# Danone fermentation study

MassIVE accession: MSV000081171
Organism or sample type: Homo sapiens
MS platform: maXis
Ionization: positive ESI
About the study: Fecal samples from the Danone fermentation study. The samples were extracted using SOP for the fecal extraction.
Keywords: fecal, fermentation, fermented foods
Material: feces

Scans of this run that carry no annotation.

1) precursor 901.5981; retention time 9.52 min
       m/z  Rel. Int.
  901.5980        100
  899.6190         28
  899.1247         21
   87.0427         13
  878.5970         12
  879.0998         12
  200.1204          3
  533.3247          3
  841.9206          3
  879.5947          3

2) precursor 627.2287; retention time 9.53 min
       m/z  Rel. Int.
  117.1128        100
  625.6161         85
  505.4324         76
  621.5340         63
  447.3775         62
  267.2325         55
  389.3237         54
  247.8762         53
  186.1597         48
  563.4889         45

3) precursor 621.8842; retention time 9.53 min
       m/z  Rel. Int.
  619.4853        100
  117.1120         95
  619.5361         88
  247.8777         84
  175.1656         69
  389.3261         61
  267.2285         56
  447.3750         53
  505.4315         49
  467.4014         46

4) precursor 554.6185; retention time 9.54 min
       m/z  Rel. Int.
  264.3186        100
  536.6044         59
  252.3159         26
  282.3324         24
  537.6068         21
  265.3214         20
  518.5863         18
  142.9647         14
  506.5834         10
  519.5970          8

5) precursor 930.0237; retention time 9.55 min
       m/z  Rel. Int.
  930.0221        100
  621.6511         19
  679.7232         17
  563.5922         15
  175.2001         13
  795.8526         13
  505.5316         13
  117.1360         13
  447.4627         13
  737.7802         12

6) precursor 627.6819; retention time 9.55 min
       m/z  Rel. Int.
  247.9244        100
  117.1351         59
  627.6862         58
  273.2916         57
  563.5864         57
  186.1949         57
  447.4632         52
  621.6606         50
  625.7427         46
  389.4005         44

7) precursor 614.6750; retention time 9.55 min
       m/z  Rel. Int.
  117.1346        100
  137.1590         71
  108.1276         64
  195.2229         53
  233.2637         48
  175.2004         45
  215.2298         44
  611.6169         39
  166.1903         33
  244.2622         32

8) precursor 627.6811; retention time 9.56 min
       m/z  Rel. Int.
  247.9258        100
  447.4609         87
  117.1347         85
  267.2798         84
  389.4023         80
  621.6544         80
  305.9892         68
  244.2578         65
  625.7380         63
  186.1950         59

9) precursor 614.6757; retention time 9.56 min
       m/z  Rel. Int.
  117.1359        100
  175.2004         81
  233.2650         72
   87.0760         64
  137.1588         58
  108.1268         56
  186.1949         50
  611.6163         42
  101.1350         40
  389.4028         38

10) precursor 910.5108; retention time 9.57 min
       m/z  Rel. Int.
  175.1988        100
  233.2642         67
  117.1357         67
   99.1175         39
  291.3286         36
  262.2951         36
   87.0770         30
  115.1177         28
  101.1343         26
  157.1824         26

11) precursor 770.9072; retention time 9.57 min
       m/z  Rel. Int.
  752.8931        100
  590.7761         84
  572.7587         53
  591.7770         50
  117.1341         42
   87.0775         35
  753.8920         34
  108.1265         26
  175.2022         23
  767.9027         19

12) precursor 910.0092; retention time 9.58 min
       m/z  Rel. Int.
  233.2633        100
  117.1351         85
  175.1993         79
  108.1270         47
  291.3275         46
  262.2953         39
  157.1818         35
  115.1195         35
  349.3896         33
  101.1339         33
